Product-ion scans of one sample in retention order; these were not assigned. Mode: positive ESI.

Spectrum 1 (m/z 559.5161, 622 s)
87.044 (1), 123.120 (1), 225.102 (1), 245.078 (1), 247.097 (1), 282.743 (1), 409.097 (1), 411.269 (1), 457.286 (1), 466.868 (1), 515.318 (4), 516.319 (1), 554.031 (1), 556.358 (1), 557.290 (1), 557.390 (1), 557.486 (1), 559.519 (100)

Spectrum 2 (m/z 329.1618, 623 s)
90.974 (12), 117.027 (6), 159.975 (4), 161.017 (3), 175.130 (3), 187.227 (4), 215.933 (5), 230.892 (3), 239.129 (5), 282.909 (3), 283.000 (5), 284.155 (3), 286.982 (3), 287.162 (3), 304.936 (3), 315.263 (4), 327.385 (3), 329.157 (100)

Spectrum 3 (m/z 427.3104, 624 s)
90.977 (100), 113.095 (36), 133.103 (28), 147.005 (43), 170.151 (31), 178.035 (35), 210.960 (56), 242.281 (39), 243.286 (50), 269.110 (46), 322.902 (25), 339.158 (25), 361.857 (63), 404.987 (22), 406.987 (28), 407.178 (29), 425.307 (40), 425.492 (32)

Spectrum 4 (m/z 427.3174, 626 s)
81.069 (91), 90.981 (94), 107.973 (91), 147.120 (67), 162.907 (64), 184.887 (67), 213.989 (70), 238.912 (88), 289.091 (73), 305.967 (73), 367.341 (100), 385.175 (64), 399.100 (97), 404.993 (76)

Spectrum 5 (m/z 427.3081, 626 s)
90.975 (3), 99.120 (3), 190.907 (5), 248.134 (6), 256.074 (3), 271.117 (4), 361.146 (3), 382.255 (3), 388.970 (2), 404.980 (3), 427.306 (100)

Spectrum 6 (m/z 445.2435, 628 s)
107.971 (3), 205.103 (4), 259.066 (3), 289.119 (3), 341.194 (6), 359.245 (4), 360.181 (3), 360.959 (4), 399.168 (3), 399.219 (3), 400.239 (5), 418.228 (3), 437.842 (4), 442.967 (4), 443.262 (6), 443.294 (18), 443.332 (11), 445.240 (100)

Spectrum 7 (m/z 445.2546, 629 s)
87.031 (14), 124.997 (13), 191.180 (15), 195.120 (12), 204.915 (11), 205.105 (17), 236.015 (15), 270.227 (12), 299.140 (22), 341.211 (20), 358.198 (10), 376.244 (10), 385.185 (10), 399.234 (76), 400.235 (29), 442.280 (12), 443.295 (100), 443.328 (71)

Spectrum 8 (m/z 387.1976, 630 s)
80.949 (7), 204.112 (5), 218.846 (4), 283.157 (5), 296.288 (5), 300.999 (4), 318.928 (4), 320.865 (4), 341.196 (25), 357.185 (5), 385.185 (7), 385.256 (42), 385.290 (12), 387.198 (100)

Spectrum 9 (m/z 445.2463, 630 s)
80.948 (3), 107.965 (6), 125.096 (4), 189.015 (4), 201.159 (5), 206.893 (3), 217.049 (3), 238.912 (3), 311.294 (3), 312.304 (3), 336.990 (4), 341.163 (4), 342.191 (3), 371.226 (5), 399.237 (14), 443.293 (8), 443.333 (21), 445.241 (100)

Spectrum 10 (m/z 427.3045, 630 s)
90.975 (7), 98.032 (4), 108.988 (3), 132.970 (4), 133.088 (5), 168.999 (4), 188.904 (3), 201.028 (4), 283.112 (3), 292.908 (5), 295.191 (3), 311.291 (3), 332.929 (6), 379.236 (3), 382.313 (4), 425.002 (3), 425.287 (3), 427.298 (100)

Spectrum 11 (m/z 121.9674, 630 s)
98.520 (7), 98.952 (7), 118.532 (9), 121.964 (100)

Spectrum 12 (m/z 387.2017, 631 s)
80.950 (3), 141.090 (4), 153.051 (4), 186.956 (3), 222.132 (3), 262.715 (4), 304.968 (3), 319.005 (4), 326.894 (4), 341.192 (9), 342.160 (3), 342.210 (7), 347.103 (4), 371.217 (5), 385.147 (3), 385.255 (20), 385.301 (7), 387.200 (100)

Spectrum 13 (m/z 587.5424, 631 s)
80.948 (13), 101.096 (9), 133.021 (7), 157.122 (11), 203.123 (8), 330.148 (8), 399.017 (8), 448.854 (9), 517.297 (9), 544.990 (9), 569.005 (7), 581.095 (7), 585.071 (7), 585.411 (7), 585.474 (10), 585.545 (15), 586.038 (10), 587.544 (100)

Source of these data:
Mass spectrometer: maXis
Study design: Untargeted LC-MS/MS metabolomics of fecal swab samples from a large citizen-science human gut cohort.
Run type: blank
Project: AmericanGut3K dataset
